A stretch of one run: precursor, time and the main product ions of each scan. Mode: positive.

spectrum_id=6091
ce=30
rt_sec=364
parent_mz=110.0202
# mass/charge,Abund [%]
42.0340,20
68.9934,2
69.0699,1
77.9988,15
87.0041,36
88.0043,16
89.0084,5
90.0085,2
91.0060,4
97.0096,5
98.0138,6
99.0135,3
100.0112,6
110.0202,100
END

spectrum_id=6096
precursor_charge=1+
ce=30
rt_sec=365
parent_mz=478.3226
# mass/charge,Abund [%]
337.2738,1
478.3220,100
END

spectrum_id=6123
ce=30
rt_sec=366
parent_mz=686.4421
# mass/charge,Abund [%]
73.0469,5
91.0573,2
114.0734,1
149.0451,2
167.0554,2
184.0746,1
187.1121,17
188.1152,5
214.0187,1
221.0866,2
222.0841,1
225.0430,3
226.0441,1
239.0960,2
241.0943,1
269.1903,2
285.0101,2
287.0091,1
299.0622,1
341.0191,1
342.0193,1
343.0187,2
355.0710,2
356.0735,1
357.0691,2
359.0294,4
360.0305,3
361.0273,6
362.0236,1
686.4405,100
END

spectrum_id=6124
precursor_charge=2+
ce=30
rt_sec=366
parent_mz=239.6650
# mass/charge,Abund [%]
89.0600,5
165.1047,7
217.6335,100
218.1349,40
225.1458,20
225.6477,7
239.6663,18
END

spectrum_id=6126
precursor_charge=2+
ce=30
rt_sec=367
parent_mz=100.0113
# mass/charge,Abund [%]
59.0605,100
60.0445,12
83.0858,4
END

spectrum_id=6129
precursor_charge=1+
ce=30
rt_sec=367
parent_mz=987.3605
# mass/charge,Abund [%]
137.0235,23
149.0240,10
167.0347,4
177.0912,7
203.0720,15
205.0865,100
205.1115,5
206.0905,7
229.0861,5
255.0665,6
267.0663,14
271.1345,9
285.0775,4
323.1297,9
341.1416,6
365.1029,58
366.1086,9
387.0878,8
431.1508,6
485.1604,6
609.2507,7
793.2652,7
END

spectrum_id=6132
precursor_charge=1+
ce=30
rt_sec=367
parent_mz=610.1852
# mass/charge,Abund [%]
73.0470,48
91.0573,28
100.0935,4
114.0737,14
149.0447,19
167.0560,14
203.0701,6
221.0857,23
222.0861,5
239.0948,30
281.0528,11
285.0102,70
286.0107,7
299.0629,45
300.0644,5
308.0238,5
344.9776,12
355.0707,100
356.0740,20
400.9857,13
415.0355,6
418.9962,17
497.2707,6
528.9340,4
531.2432,8
532.2447,6
550.2588,7
591.2585,5
592.2712,6
END

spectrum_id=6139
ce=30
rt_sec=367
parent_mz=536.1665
# mass/charge,Abund [%]
73.0472,11
91.0576,10
101.8627,5
149.0454,25
167.0561,20
190.0709,5
213.9093,5
223.0632,7
239.0971,11
281.0535,24
282.2800,8
299.0622,100
300.0622,14
326.9671,6
344.9755,22
359.0284,12
367.9920,6
415.0371,12
END

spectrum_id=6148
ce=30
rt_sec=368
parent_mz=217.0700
# mass/charge,Abund [%]
60.9178,69
217.0671,100
END

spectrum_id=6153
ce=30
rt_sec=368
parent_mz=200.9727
# mass/charge,Abund [%]
52.3208,93
188.4460,100
END

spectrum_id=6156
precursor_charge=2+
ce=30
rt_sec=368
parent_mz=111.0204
# mass/charge,Abund [%]
69.0700,10
77.9988,18
78.9990,5
79.4979,30
87.0041,47
87.5059,5
88.0044,48
88.5033,100
89.0017,10
89.5068,26
90.5070,13
91.0060,40
97.0096,11
98.5121,32
99.0133,4
99.5124,58
100.0113,84
100.5099,15
108.5180,5
111.0204,42
113.9638,13
115.9642,6
116.9621,7
131.5340,4
131.9743,5
133.9748,4
138.9801,5
154.9906,5
END

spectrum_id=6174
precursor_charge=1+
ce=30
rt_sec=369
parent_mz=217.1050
# mass/charge,Abund [%]
48.9420,5
80.9479,7
93.0861,6
217.1045,100
END

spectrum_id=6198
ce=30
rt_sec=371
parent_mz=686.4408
# mass/charge,Abund [%]
73.0470,9
74.0463,1
91.0574,4
114.0733,3
149.0457,3
150.0461,1
167.0556,2
187.1118,12
188.1155,3
221.0851,2
223.0844,2
225.0424,4
226.0441,1
227.0421,1
239.0954,3
240.0973,1
241.0933,2
269.1903,1
285.0093,3
286.0105,2
287.0092,2
299.0629,2
301.0610,2
342.0203,2
343.0154,2
355.0708,3
356.0693,1
357.0695,3
359.0290,8
360.0291,8
361.0270,11
362.0268,1
384.0381,1
420.9963,1
431.0851,1
686.4401,100
END

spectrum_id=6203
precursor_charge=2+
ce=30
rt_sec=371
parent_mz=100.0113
# mass/charge,Abund [%]
59.0605,100
60.0446,13
END

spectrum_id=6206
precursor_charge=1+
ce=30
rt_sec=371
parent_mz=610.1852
# mass/charge,Abund [%]
73.0469,23
91.0575,35
114.0735,48
149.0452,13
167.0556,19
190.0719,9
221.0847,31
225.0435,6
239.0953,48
240.0961,5
268.9778,4
281.0511,10
285.0101,73
286.0101,10
299.0621,49
300.0625,7
303.0220,6
308.0256,5
322.0778,5
344.9771,9
355.0705,100
356.0713,21
367.9943,5
373.0809,6
400.9853,7
415.0373,9
418.9953,25
419.9977,5
497.2729,5
531.2406,10
559.2332,6
591.2606,7
592.2621,4
END

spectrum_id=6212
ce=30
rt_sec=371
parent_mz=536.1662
# mass/charge,Abund [%]
73.0470,15
81.0696,4
91.0575,13
114.0737,7
149.0453,26
167.0557,30
223.0639,7
225.0430,5
239.0961,9
281.0524,25
282.2802,6
283.1699,5
299.0623,100
300.0628,20
344.9767,21
345.9790,6
359.0288,15
415.0384,15
416.0395,5
END

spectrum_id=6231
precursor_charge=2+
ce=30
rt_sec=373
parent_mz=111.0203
# mass/charge,Abund [%]
77.9988,25
78.9989,5
79.4979,29
87.0041,62
87.5053,5
88.0043,49
88.5032,100
89.0016,12
89.5068,41
90.0088,4
90.5070,11
91.0059,39
91.5044,4
97.0096,14
98.5121,46
99.0135,6
99.5123,71
100.0112,79
100.5099,15
111.0203,51
113.9638,19
115.9640,7
116.9624,8
131.9743,9
133.9749,5
138.9804,5
154.9901,6
END

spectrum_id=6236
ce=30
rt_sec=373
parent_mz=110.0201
# mass/charge,Abund [%]
42.0339,17
68.9934,2
69.0701,1
77.9988,12
87.0041,32
88.0043,8
89.0084,5
90.0084,2
91.0058,2
97.0096,2
98.0138,6
99.0136,3
100.0113,3
110.0202,100
END

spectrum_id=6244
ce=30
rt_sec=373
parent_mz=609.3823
# mass/charge,Abund [%]
73.0469,18
91.0573,11
114.0735,7
149.0452,7
167.0558,6
190.0717,3
221.0839,10
225.0425,2
239.0957,14
266.9995,3
268.9788,2
281.0532,4
285.0098,28
299.0623,17
308.0287,2
322.0790,2
344.9780,4
355.0710,38
384.1428,2
400.9838,7
415.0347,4
418.9966,7
439.2010,3
440.2070,8
496.2715,9
497.2708,3
514.0464,2
515.2401,2
531.2405,7
532.2347,3
550.2573,3
559.2331,4
580.3853,5
581.3847,5
591.2619,5
609.3818,100
END

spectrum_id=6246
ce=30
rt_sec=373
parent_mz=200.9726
# mass/charge,Abund [%]
57.0701,59
60.0446,60
62.0604,49
74.0966,50
81.0702,68
88.0756,44
95.0858,45
102.0913,71
131.0862,34
137.9878,28
141.8136,30
145.1018,100
154.0423,88
159.1168,75
173.1324,39
177.9575,39
END

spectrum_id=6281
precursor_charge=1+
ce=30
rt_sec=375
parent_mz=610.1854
# mass/charge,Abund [%]
73.0470,26
91.0575,34
114.0735,41
149.0452,15
167.0559,20
190.0718,7
221.0849,28
225.0429,5
239.0955,46
240.0961,5
268.9777,5
281.0518,11
285.0102,73
286.0110,10
299.0624,47
300.0632,7
303.0220,5
308.0250,5
322.0758,5
344.9765,12
355.0707,100
356.0710,21
367.9919,5
373.0796,5
400.9854,8
415.0369,8
418.9962,28
419.9963,5
441.2085,5
497.2744,7
531.2403,11
532.2440,7
559.2369,8
560.2333,5
591.2607,9
592.2667,6
END

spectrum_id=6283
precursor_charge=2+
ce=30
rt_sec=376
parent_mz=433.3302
# mass/charge,Abund [%]
102.0917,13
107.9475,6
115.0391,8
118.3864,6
123.1173,57
140.1439,9
159.0651,14
184.1333,13
202.1078,52
216.1234,61
231.9160,6
311.2956,69
312.2993,10
324.2202,11
326.2704,32
341.2456,18
368.3529,100
369.3563,23
394.3623,7
416.2291,16
558.6174,6
607.2824,6
END

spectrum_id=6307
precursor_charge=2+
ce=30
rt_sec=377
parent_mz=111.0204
# mass/charge,Abund [%]
69.0701,10
77.9989,42
78.5000,4
78.9991,6
79.4980,28
87.0042,100
87.5058,7
88.0044,49
88.5033,88
89.0017,13
89.5069,46
90.5071,11
91.0060,28
97.0096,11
98.5122,60
99.0137,9
99.5124,55
100.0113,58
100.5100,17
108.5177,5
111.0205,36
113.9639,29
115.9643,6
116.9627,5
131.9745,14
133.9748,6
154.9904,6
END

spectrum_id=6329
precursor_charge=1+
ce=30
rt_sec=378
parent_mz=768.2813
# mass/charge,Abund [%]
91.0544,31
291.0659,14
309.0765,100
310.0792,11
321.0767,8
399.1235,8
END

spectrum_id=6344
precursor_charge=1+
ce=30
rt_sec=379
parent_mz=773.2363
# mass/charge,Abund [%]
184.0737,59
195.0035,4
537.1521,21
538.1564,5
585.1531,20
586.1589,6
655.1943,100
656.1967,23
703.1938,40
704.1999,12
773.2382,24
END

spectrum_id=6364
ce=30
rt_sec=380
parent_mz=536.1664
# mass/charge,Abund [%]
73.0469,14
91.0573,7
114.0734,6
149.0451,26
167.0556,25
190.0715,4
221.0846,4
225.0442,4
239.0954,10
281.0510,23
282.2797,11
299.0622,100
300.0639,16
322.0799,6
344.9771,23
345.9768,6
359.0283,13
415.0381,11
416.0386,4
END

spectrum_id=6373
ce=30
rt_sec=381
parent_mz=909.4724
# mass/charge,Abund [%]
511.2477,12
537.2269,100
538.2303,20
555.2373,40
556.2408,9
569.2531,5
571.2332,4
581.2168,49
582.2201,10
587.2639,28
588.2668,7
613.2435,17
631.2538,40
632.2562,10
909.4711,46
END

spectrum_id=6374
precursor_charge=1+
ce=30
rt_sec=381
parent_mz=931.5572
# mass/charge,Abund [%]
493.2266,6
494.2283,9
517.2255,31
518.2270,7
533.2195,8
535.2328,20
538.2484,7
547.2349,6
551.2318,9
559.2304,8
561.2122,25
562.2157,10
565.2454,98
565.3490,7
566.2538,93
567.2530,12
575.2290,15
576.2311,6
579.2250,35
580.2237,10
589.2015,6
590.2144,5
593.2393,85
594.2443,34
603.2222,13
607.2557,8
620.2295,19
621.2359,59
622.2425,22
625.2660,31
635.2493,34
636.2574,13
637.2329,15
653.2618,100
654.2667,22
903.5731,6
END

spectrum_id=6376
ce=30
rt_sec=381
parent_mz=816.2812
# mass/charge,Abund [%]
91.0544,43
184.0737,45
291.0658,17
308.0687,4
309.0764,100
310.0797,11
321.0766,11
399.1235,12
END

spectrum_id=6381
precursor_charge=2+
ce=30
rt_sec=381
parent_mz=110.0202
# mass/charge,Abund [%]
68.9934,4
77.5004,3
77.9988,27
86.5057,8
87.0042,64
87.5055,3
88.0044,7
89.0084,5
89.5068,57
90.0082,4
90.5070,3
98.0139,7
98.5122,59
99.0136,5
99.5124,12
110.0202,100
113.9638,20
118.5277,5
130.5336,3
131.9744,10
154.9905,13
END

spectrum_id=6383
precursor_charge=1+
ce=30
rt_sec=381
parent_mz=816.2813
# mass/charge,Abund [%]
91.0544,49
92.0577,5
184.0737,20
291.0657,18
292.0688,5
308.0686,4
309.0763,100
310.0797,32
321.0766,11
399.1231,11
400.1266,6
END

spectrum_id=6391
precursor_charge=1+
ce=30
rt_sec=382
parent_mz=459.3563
# mass/charge,Abund [%]
51.0408,4
119.0857,1
459.3561,100
END

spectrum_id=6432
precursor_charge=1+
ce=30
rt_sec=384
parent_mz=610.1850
# mass/charge,Abund [%]
73.0470,53
91.0575,34
114.0735,21
149.0450,21
167.0557,18
190.0717,5
221.0845,29
222.0861,4
225.0435,4
239.0952,47
268.9788,6
281.0520,12
285.0102,88
286.0114,10
299.0619,47
300.0638,8
344.9781,15
355.0708,100
356.0703,23
400.9861,14
415.0386,6
418.9952,19
419.9958,6
440.2077,5
497.2740,6
515.2438,4
531.2379,12
532.2427,7
559.2347,8
560.2396,5
591.2631,9
592.2648,6
END

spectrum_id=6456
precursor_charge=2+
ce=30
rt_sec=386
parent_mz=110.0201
# mass/charge,Abund [%]
68.9934,5
77.9988,48
86.5057,7
87.0041,100
87.5054,5
88.0043,6
89.0085,5
89.5068,72
90.0082,5
98.0139,6
98.5121,77
99.0135,6
99.5123,9
110.0202,83
113.9638,30
131.9744,13
154.9905,12
END

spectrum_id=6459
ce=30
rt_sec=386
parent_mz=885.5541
# mass/charge,Abund [%]
501.2294,4
503.2470,15
515.2443,8
519.2422,5
531.2402,34
536.2430,4
547.2347,95
548.2402,27
549.2524,21
559.2346,21
579.2609,28
591.2614,50
592.2604,5
606.2490,21
607.2562,100
608.2609,22
609.2701,19
857.5648,4
END

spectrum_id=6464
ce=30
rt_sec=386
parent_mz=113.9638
# mass/charge,Abund [%]
42.0340,54
44.0496,100
72.0810,34
72.9374,40
END

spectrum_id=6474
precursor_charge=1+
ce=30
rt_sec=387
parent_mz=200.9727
# mass/charge,Abund [%]
97.0799,77
145.1013,100
END

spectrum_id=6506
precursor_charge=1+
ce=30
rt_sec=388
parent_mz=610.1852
# mass/charge,Abund [%]
73.0469,28
91.0575,36
114.0735,39
149.0452,16
167.0557,19
190.0717,8
221.0848,27
225.0434,6
239.0954,46
240.0961,5
268.9783,4
281.0516,12
285.0101,77
286.0107,11
299.0623,47
300.0635,7
303.0207,6
308.0263,5
322.0781,4
344.9774,11
355.0705,100
356.0710,21
367.9927,5
373.0814,5
400.9848,9
415.0380,8
418.9960,25
419.9964,6
497.2729,7
531.2390,17
532.2430,8
550.2556,6
559.2339,11
560.2390,6
591.2614,13
592.2616,8
END

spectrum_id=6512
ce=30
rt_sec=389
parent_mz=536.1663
# mass/charge,Abund [%]
73.0470,16
91.0574,9
114.0734,7
149.0453,31
167.0556,28
190.0719,7
221.0846,4
223.0643,8
225.0436,5
239.0954,9
281.0516,27
282.2800,9
299.0625,100
300.0628,18
322.0790,7
344.9779,25
345.9756,5
359.0291,14
367.9936,4
415.0394,15
416.0389,5
END

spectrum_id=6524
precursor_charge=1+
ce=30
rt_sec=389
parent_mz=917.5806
# mass/charge,Abund [%]
101.8592,5
109.1014,6
121.1018,5
123.1173,5
317.2091,59
318.2130,33
319.2166,6
480.2521,8
503.2451,27
504.2457,5
521.2549,17
547.2339,14
551.2661,50
552.2729,53
553.2780,10
565.2459,50
565.3495,4
566.2440,12
579.2613,78
580.2645,30
599.5052,6
600.5101,9
601.5168,4
606.2495,17
607.2556,38
608.2621,8
621.4833,7
622.4919,8
635.4659,41
636.4689,100
637.4728,38
639.2838,44
640.2847,15
799.5532,7
830.5714,6
885.5522,8
END

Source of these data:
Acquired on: Thermo Orbitrap Exploris 120
This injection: material: sterilized milk culture; group: psychrophile; strain: isolate D73; treatment: psychrophilic isolate inoculated, 6.5 C for 10 days; method: positive ion mode; chromatography: Reversed phase; ACQUITY UPLC HSS T3 (150 x 2.1mm,1.8um)
Data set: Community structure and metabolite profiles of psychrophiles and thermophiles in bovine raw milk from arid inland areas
